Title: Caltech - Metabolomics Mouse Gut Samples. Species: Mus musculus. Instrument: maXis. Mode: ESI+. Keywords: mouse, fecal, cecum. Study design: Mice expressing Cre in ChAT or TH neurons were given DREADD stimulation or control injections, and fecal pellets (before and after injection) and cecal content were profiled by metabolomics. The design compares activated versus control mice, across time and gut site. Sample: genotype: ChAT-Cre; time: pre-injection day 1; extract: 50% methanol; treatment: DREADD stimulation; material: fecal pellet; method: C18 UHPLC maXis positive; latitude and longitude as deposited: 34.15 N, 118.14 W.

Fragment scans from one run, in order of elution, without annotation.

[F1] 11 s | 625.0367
| M/Z | rel. int. |
| :--- | :--- |
| 623.0320 | 0.19 |
| 622.0291 | 1.00 |
| 558.0173 | 0.03 |
| 541.0104 | 0.02 |
| 540.0062 | 0.12 |
| 477.9900 | 0.05 |
| 475.9937 | 0.03 |
| 455.9870 | 0.03 |
| 393.9699 | 0.03 |

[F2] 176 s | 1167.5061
| M/Z | rel. int. |
| :--- | :--- |
| 1167.5011 | 0.25 |
| 552.1943 | 0.05 |
| 510.1825 | 0.05 |
| 365.1243 | 0.04 |
| 364.1237 | 0.19 |
| 347.1158 | 0.05 |
| 346.1133 | 0.25 |
| 328.1028 | 0.15 |
| 310.0951 | 0.05 |
| 304.1026 | 0.11 |
| 286.0927 | 0.14 |
| 219.0681 | 0.05 |
| 218.0650 | 0.53 |
| 200.0549 | 0.08 |
| 191.1092 | 0.09 |
| 190.1068 | 1.00 |
| 140.0692 | 0.06 |
| 100.0756 | 0.10 |

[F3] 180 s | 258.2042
| M/Z | rel. int. |
| :--- | :--- |
| 258.2052 | 0.14 |
| 241.1965 | 0.12 |
| 240.1945 | 1.00 |
| 223.1864 | 0.08 |
| 222.1852 | 0.33 |
| 151.1113 | 0.04 |
| 95.0842 | 0.05 |
| 81.0707 | 0.04 |
| 70.0641 | 0.07 |
| 67.0529 | 0.04 |

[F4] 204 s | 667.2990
| M/Z | rel. int. |
| :--- | :--- |
| 623.0278 | 0.13 |
| 622.0308 | 1.00 |
| 591.2502 | 0.04 |
| 483.2344 | 0.05 |
| 482.2280 | 0.14 |
| 369.1424 | 0.06 |
| 341.1508 | 0.04 |
| 327.1325 | 0.09 |
| 305.1463 | 0.14 |
| 287.1369 | 0.05 |
| 268.1296 | 0.05 |

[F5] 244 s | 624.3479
| M/Z | rel. int. |
| :--- | :--- |
| 622.0288 | 1.00 |
| 558.0160 | 0.04 |
| 540.0051 | 0.12 |
| 477.9902 | 0.05 |
| 475.9933 | 0.03 |
| 455.9882 | 0.03 |

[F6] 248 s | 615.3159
| M/Z | rel. int. |
| :--- | :--- |
| 615.3168 | 1.00 |
| 613.2971 | 0.11 |
| 529.2756 | 0.07 |
| 492.2423 | 0.09 |
| 491.2355 | 0.20 |
| 490.2259 | 0.20 |
| 446.2442 | 0.08 |
| 368.1652 | 0.09 |
| 367.1637 | 0.16 |
| 366.1510 | 0.14 |
| 365.1486 | 0.13 |
| 325.1531 | 0.13 |
| 322.1654 | 0.07 |
| 321.1553 | 0.07 |
| 315.1689 | 0.06 |
| 313.1500 | 0.11 |
| 202.0803 | 0.17 |
| 190.0843 | 0.08 |

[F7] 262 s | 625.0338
| M/Z | rel. int. |
| :--- | :--- |
| 623.0311 | 0.19 |
| 622.0289 | 1.00 |
| 558.0185 | 0.04 |
| 540.0073 | 0.11 |
| 477.9906 | 0.04 |
| 475.9949 | 0.03 |
| 455.9883 | 0.02 |
| 393.9715 | 0.03 |

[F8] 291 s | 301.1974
| M/Z | rel. int. |
| :--- | :--- |
| 301.1982 | 1.00 |
| 246.1337 | 0.04 |
| 243.1504 | 0.18 |

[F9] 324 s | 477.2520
| M/Z | rel. int. |
| :--- | :--- |
| 467.2735 | 0.04 |
| 450.2610 | 0.36 |
| 449.2588 | 1.00 |
| 432.2503 | 0.23 |
| 431.2485 | 0.88 |
| 415.2474 | 0.05 |
| 414.2365 | 0.04 |
| 413.2355 | 0.22 |
| 395.2236 | 0.13 |
| 149.0965 | 0.06 |

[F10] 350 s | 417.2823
| M/Z | rel. int. |
| :--- | :--- |
| 417.2825 | 1.00 |
| 135.0785 | 0.01 |
| 120.0871 | 0.01 |
| 119.0842 | 0.12 |
| 107.0845 | 0.01 |

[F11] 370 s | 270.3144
| M/Z | rel. int. |
| :--- | :--- |
| 270.3154 | 1.00 |
| 187.2240 | 0.04 |
| 186.2215 | 0.27 |
| 184.2066 | 0.05 |
| 102.1257 | 0.05 |

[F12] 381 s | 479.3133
| M/Z | rel. int. |
| :--- | :--- |
| 479.3106 | 1.00 |
| 405.1629 | 0.05 |

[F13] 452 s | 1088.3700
| M/Z | rel. int. |
| :--- | :--- |
| 645.0179 | 0.12 |
| 644.0112 | 1.00 |
| 469.3546 | 0.05 |
| 468.3532 | 0.19 |
| 467.3510 | 0.70 |

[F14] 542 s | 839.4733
| M/Z | rel. int. |
| :--- | :--- |
| 839.4783 | 1.00 |
| 752.4279 | 0.04 |
| 751.4112 | 0.04 |
| 656.3281 | 0.03 |
| 655.3299 | 0.04 |
| 568.3129 | 0.04 |
| 567.3242 | 0.07 |
| 479.2560 | 0.04 |
| 295.1533 | 0.07 |

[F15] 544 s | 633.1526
| M/Z | rel. int. |
| :--- | :--- |
| 633.1499 | 1.00 |
| 355.0628 | 0.05 |
| 223.0612 | 0.05 |

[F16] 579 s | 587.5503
| M/Z | rel. int. |
| :--- | :--- |
| 587.5489 | 1.00 |
| 587.4515 | 0.02 |

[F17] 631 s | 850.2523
| M/Z | rel. int. |
| :--- | :--- |
| 445.1185 | 0.09 |
| 431.0901 | 0.07 |
| 430.0839 | 0.07 |
| 429.0875 | 0.17 |
| 372.1024 | 0.13 |
| 371.1002 | 0.30 |
| 360.0258 | 0.10 |
| 359.0279 | 0.23 |
| 357.0698 | 0.16 |
| 356.0717 | 0.34 |
| 355.0709 | 1.00 |
| 341.0141 | 0.12 |
| 300.0633 | 0.09 |
| 299.0619 | 0.24 |
| 285.0075 | 0.09 |
| 281.0500 | 0.21 |
| 266.9984 | 0.09 |
| 223.0642 | 0.20 |

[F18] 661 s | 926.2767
| M/Z | rel. int. |
| :--- | :--- |
| 445.1174 | 0.14 |
| 430.0899 | 0.16 |
| 429.0870 | 0.39 |
| 373.0952 | 0.11 |
| 372.1010 | 0.15 |
| 371.1025 | 0.45 |
| 361.0307 | 0.10 |
| 359.0273 | 0.32 |
| 358.0753 | 0.12 |
| 357.0713 | 0.33 |
| 356.0707 | 0.43 |
| 355.0684 | 1.00 |
| 341.0198 | 0.19 |
| 299.0616 | 0.43 |
| 285.0092 | 0.19 |
| 281.0515 | 0.13 |
| 224.0646 | 0.10 |
| 223.0635 | 0.28 |

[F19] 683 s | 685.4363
| M/Z | rel. int. |
| :--- | :--- |
| 685.4377 | 1.00 |
| 559.5186 | 0.03 |

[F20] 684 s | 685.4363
| M/Z | rel. int. |
| :--- | :--- |
| 685.4359 | 1.00 |
| 559.5155 | 0.01 |

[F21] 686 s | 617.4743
| M/Z | rel. int. |
| :--- | :--- |
| 615.5759 | 0.04 |
| 561.5260 | 0.09 |
| 560.5186 | 0.38 |
| 559.5178 | 1.00 |
| 558.0179 | 0.08 |
| 540.0117 | 0.17 |
| 477.9916 | 0.08 |
| 475.9926 | 0.02 |
| 455.9882 | 0.03 |
| 415.9711 | 0.03 |
| 413.9779 | 0.03 |
| 395.9750 | 0.02 |
| 393.9704 | 0.05 |

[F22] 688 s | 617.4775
| M/Z | rel. int. |
| :--- | :--- |
| 615.5814 | 0.11 |
| 561.5260 | 0.10 |
| 560.5197 | 0.45 |
| 559.5159 | 1.00 |
| 558.0277 | 0.06 |
| 540.0055 | 0.41 |
| 539.9494 | 0.07 |
| 477.9929 | 0.22 |
| 475.9985 | 0.08 |
| 455.9863 | 0.09 |
| 415.9740 | 0.06 |
| 413.9795 | 0.09 |
| 393.9687 | 0.12 |
| 172.9776 | 0.06 |

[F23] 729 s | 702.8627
| M/Z | rel. int. |
| :--- | :--- |
| 430.9115 | 0.06 |
| 362.9255 | 0.16 |
| 294.9362 | 0.05 |
| 227.9523 | 0.03 |
| 226.9510 | 1.00 |
| 158.9635 | 0.24 |
| 90.9748 | 0.05 |
